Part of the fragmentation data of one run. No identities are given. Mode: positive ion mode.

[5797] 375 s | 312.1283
m/e | Relative intensity
----- | -----
58.068 | 0.173
62.981 | 0.087
70.065 | 0.087
76.023 | 0.173
84.047 | 0.173
130.057 | 0.173
144.064 | 0.173
147.078 | 0.173
152.038 | 0.173
164.917 | 0.173
183.078 | 0.260
219.081 | 0.173
267.101 | 1.000
312.126 | 0.346

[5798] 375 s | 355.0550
m/e | Relative intensity
----- | -----
84.047 | 0.040
85.041 | 0.040
86.102 | 0.040
94.944 | 0.040
110.076 | 0.081
113.039 | 0.040
118.981 | 0.040
124.011 | 0.040
125.004 | 0.040
131.054 | 0.081
148.065 | 0.040
182.083 | 0.081
184.082 | 0.081
207.994 | 1.000

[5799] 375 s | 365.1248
m/e | Relative intensity
----- | -----
58.996 | 0.090
76.021 | 0.942
84.046 | 0.176
116.017 | 0.150
130.055 | 0.150
133.045 | 0.920
144.016 | 0.120
145.066 | 0.120
162.026 | 1.000
179.056 | 0.526
199.076 | 0.247
207.996 | 0.120
236.079 | 0.237
347.113 | 0.120

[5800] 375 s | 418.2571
m/e | Relative intensity
----- | -----
60.044 | 0.043
70.063 | 0.043
72.087 | 0.043
76.021 | 0.087
115.089 | 0.065
162.028 | 0.087
175.117 | 0.108
202.122 | 0.087
227.125 | 0.329
244.154 | 0.187
314.197 | 0.065
326.195 | 0.065
365.124 | 0.087
418.257 | 1.000

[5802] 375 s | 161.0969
m/e | Relative intensity
----- | -----
42.035 | 0.500
55.057 | 1.000
56.063 | 0.500
58.065 | 0.500
68.051 | 1.000
70.070 | 0.500
75.896 | 0.500
79.031 | 1.000
83.052 | 0.500
84.085 | 0.500
92.024 | 0.500
100.049 | 0.500
101.085 | 1.000
102.064 | 0.500

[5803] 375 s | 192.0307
m/e | Relative intensity
----- | -----
42.034 | 0.500
47.974 | 0.250
56.053 | 0.250
57.988 | 0.500
58.996 | 1.000
62.982 | 0.750
69.025 | 0.250
72.088 | 0.250
73.013 | 0.250
81.072 | 0.250
82.047 | 0.250
84.042 | 0.250
85.049 | 0.250
88.041 | 0.500

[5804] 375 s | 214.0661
m/e | Relative intensity
----- | -----
70.068 | 1.000
71.070 | 0.333
97.034 | 0.333
103.033 | 0.333
108.067 | 0.333
128.964 | 0.333
135.992 | 0.286
139.008 | 0.286
140.077 | 0.286
141.973 | 0.286
142.077 | 0.286
143.920 | 0.286
144.981 | 0.286
173.091 | 0.333

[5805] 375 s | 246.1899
m/e | Relative intensity
----- | -----
56.050 | 0.033
70.066 | 0.057
71.032 | 0.016
72.083 | 0.016
84.082 | 1.000
86.063 | 0.016
101.107 | 0.016
121.996 | 0.016
129.106 | 0.051
130.089 | 0.078
140.005 | 0.071
147.118 | 0.033
183.162 | 0.016
212.139 | 0.016

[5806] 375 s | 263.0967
m/e | Relative intensity
----- | -----
60.045 | 1.000
61.087 | 0.068
74.022 | 0.355
84.086 | 0.136
85.033 | 0.233
86.031 | 0.136
88.041 | 0.170
102.058 | 0.378
112.046 | 0.068
116.035 | 0.102
130.047 | 0.068
134.049 | 0.136
157.063 | 0.068
181.066 | 0.068

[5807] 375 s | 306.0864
m/e | Relative intensity
----- | -----
74.005 | 0.136
76.043 | 0.204
84.045 | 0.136
85.045 | 0.204
92.017 | 0.136
112.042 | 0.204
113.041 | 0.204
130.052 | 1.000
131.051 | 0.271
149.041 | 0.136
177.038 | 0.574
186.028 | 0.339
214.020 | 0.204
243.059 | 0.204

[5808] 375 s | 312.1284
m/e | Relative intensity
----- | -----
78.018 | 0.327
84.043 | 0.327
98.028 | 0.327
102.054 | 0.327
110.075 | 0.327
130.052 | 0.327
152.033 | 0.327
157.082 | 0.327
166.022 | 0.327
183.084 | 0.490
216.975 | 0.327
219.079 | 0.654
267.103 | 1.000
294.105 | 0.490

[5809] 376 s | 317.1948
m/e | Relative intensity
----- | -----
84.083 | 0.908
86.061 | 0.599
101.115 | 0.103
114.054 | 0.443
129.102 | 1.000
130.089 | 0.913
147.118 | 0.281
186.133 | 0.198
189.053 | 0.240
203.158 | 0.241
204.139 | 0.546
235.072 | 0.286
253.073 | 0.171
317.194 | 0.137

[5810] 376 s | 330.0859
m/e | Relative intensity
----- | -----
84.085 | 0.120
129.106 | 0.179
130.095 | 0.120
152.035 | 0.299
161.072 | 0.120
201.040 | 1.000
204.141 | 0.179
237.041 | 0.499
255.048 | 0.239
273.057 | 0.179
278.080 | 0.239
285.060 | 0.944
312.061 | 0.357
313.055 | 0.413

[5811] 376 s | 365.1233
m/e | Relative intensity
----- | -----
58.997 | 0.026
76.023 | 0.098
84.047 | 0.026
116.020 | 0.020
133.047 | 0.147
142.036 | 0.020
144.013 | 0.033
162.024 | 0.123
179.052 | 0.116
203.062 | 0.033
245.073 | 0.026
305.102 | 0.033
347.110 | 0.041
365.119 | 1.000

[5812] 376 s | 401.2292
m/e | Relative intensity
----- | -----
70.068 | 0.186
76.026 | 0.186
97.077 | 0.186
112.088 | 0.186
115.091 | 0.186
116.073 | 0.737
130.055 | 0.279
199.114 | 0.279
255.158 | 0.279
286.169 | 0.538
304.172 | 0.556
340.022 | 0.279
365.122 | 1.000
383.225 | 0.279

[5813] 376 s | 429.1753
m/e | Relative intensity
----- | -----
123.058 | 0.074
143.035 | 0.099
220.076 | 0.050
221.049 | 0.050
226.082 | 0.099
243.110 | 0.099
260.051 | 0.099
292.091 | 0.050
304.170 | 0.050
309.129 | 0.360
340.126 | 0.050
358.133 | 0.175
411.160 | 0.074
429.175 | 1.000

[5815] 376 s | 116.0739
m/e | Relative intensity
----- | -----
41.042 | 0.029
42.039 | 0.014
43.056 | 0.029
44.053 | 0.012
45.972 | 0.012
46.955 | 0.014
48.065 | 0.012
54.036 | 0.014
62.032 | 0.014
68.053 | 0.014
70.067 | 1.000
70.978 | 0.014
72.063 | 0.014
74.066 | 0.014

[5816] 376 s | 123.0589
m/e | Relative intensity
----- | -----
41.025 | 0.227
42.035 | 0.956
50.015 | 0.045
52.018 | 0.045
53.040 | 0.181
70.068 | 0.091
78.036 | 0.844
79.046 | 0.045
80.050 | 1.000
82.057 | 0.091
94.067 | 0.091
96.044 | 0.045
106.031 | 0.045
123.060 | 0.181

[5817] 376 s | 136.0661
m/e | Relative intensity
----- | -----
45.905 | 0.028
55.033 | 0.028
65.012 | 0.055
67.030 | 0.083
77.041 | 0.028
80.058 | 0.028
91.057 | 0.083
92.025 | 0.220
94.044 | 0.055
109.013 | 0.110
117.061 | 0.028
118.071 | 0.055
119.040 | 1.000
136.067 | 0.189

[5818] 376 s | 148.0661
m/e | Relative intensity
----- | -----
41.040 | 0.085
56.052 | 0.279
84.047 | 1.000
102.058 | 0.012

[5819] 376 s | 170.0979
m/e | Relative intensity
----- | -----
41.040 | 0.023
56.050 | 0.258
68.051 | 0.083
80.053 | 0.013
81.045 | 0.061
83.062 | 0.397
84.047 | 1.000
95.065 | 0.057
96.072 | 0.299
97.077 | 0.136
107.064 | 0.022
109.079 | 0.156
124.091 | 0.753
125.074 | 0.020

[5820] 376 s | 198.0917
m/e | Relative intensity
----- | -----
44.048 | 0.058
56.054 | 0.115
68.051 | 0.115
69.028 | 0.058
71.073 | 0.058
81.039 | 0.058
83.062 | 0.765
95.063 | 0.289
96.069 | 0.289
97.077 | 0.115
98.979 | 0.714
109.076 | 0.115
124.089 | 1.000
153.071 | 0.289

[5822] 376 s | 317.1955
m/e | Relative intensity
----- | -----
70.067 | 0.168
84.086 | 0.720
86.063 | 0.210
101.109 | 0.126
114.060 | 0.400
129.106 | 1.000
130.090 | 0.467
141.108 | 0.126
147.116 | 0.236
153.076 | 0.126
186.131 | 0.168
187.114 | 0.168
204.139 | 0.424
235.068 | 0.210

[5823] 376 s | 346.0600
m/e | Relative intensity
----- | -----
56.054 | 0.268
70.066 | 0.268
84.085 | 0.268
98.988 | 1.000
114.062 | 0.268
129.110 | 0.268
130.052 | 0.268
173.015 | 0.403
181.036 | 0.403
183.016 | 0.403
199.976 | 0.403
204.151 | 0.268
209.011 | 0.268
227.023 | 0.403

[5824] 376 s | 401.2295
m/e | Relative intensity
----- | -----
70.067 | 0.354
112.088 | 0.260
115.092 | 0.156
116.075 | 0.260
130.053 | 0.104
140.090 | 0.156
175.125 | 0.104
186.011 | 0.104
255.163 | 0.104
258.162 | 0.104
286.165 | 0.527
304.167 | 0.260
323.179 | 0.104
401.232 | 1.000

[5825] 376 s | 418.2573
m/e | Relative intensity
----- | -----
60.044 | 0.034
72.082 | 0.099
105.070 | 0.045
112.088 | 0.034
115.089 | 0.056
175.116 | 0.056
185.099 | 0.056
202.134 | 0.034
227.122 | 0.439
244.149 | 0.149
298.194 | 0.045
314.205 | 0.045
315.230 | 0.034
418.257 | 1.000

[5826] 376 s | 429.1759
m/e | Relative intensity
----- | -----
123.058 | 0.099
126.060 | 0.040
143.038 | 0.040
209.068 | 0.040
220.074 | 0.040
226.088 | 0.040
227.125 | 0.059
238.096 | 0.059
243.108 | 0.117
309.129 | 0.271
358.138 | 0.148
411.171 | 0.059
418.266 | 0.195
429.175 | 1.000

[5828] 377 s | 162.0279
m/e | Relative intensity
----- | -----
41.041 | 0.086
43.019 | 0.463
44.051 | 0.043
44.936 | 0.043
45.058 | 0.086
52.053 | 0.043
57.035 | 0.216
58.068 | 0.130
59.077 | 0.043
60.083 | 0.811
85.033 | 1.000
102.096 | 0.631
103.041 | 0.659
145.037 | 0.086

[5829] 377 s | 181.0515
m/e | Relative intensity
----- | -----
54.986 | 0.172
56.969 | 0.020
60.084 | 0.020
60.996 | 0.010
71.951 | 0.041
78.020 | 0.010
81.021 | 0.010
82.064 | 0.010
85.029 | 0.010
87.021 | 0.010
96.999 | 0.020
98.978 | 1.000
102.095 | 0.020
103.043 | 0.020

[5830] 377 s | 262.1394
m/e | Relative intensity
----- | -----
57.035 | 0.030
60.084 | 0.151
73.031 | 0.020
84.082 | 0.020
85.030 | 1.000
86.102 | 0.020
98.980 | 0.030
101.025 | 0.078
103.044 | 0.081
129.084 | 0.020
142.035 | 0.040
144.107 | 0.040
184.969 | 0.085
262.139 | 0.050

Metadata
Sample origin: Homo sapiens
Mass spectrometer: ABI Sciex 6600 TripleTOF
Material: breast cancer cells
Strain: MCF-7
Genotype: wild type
Sample: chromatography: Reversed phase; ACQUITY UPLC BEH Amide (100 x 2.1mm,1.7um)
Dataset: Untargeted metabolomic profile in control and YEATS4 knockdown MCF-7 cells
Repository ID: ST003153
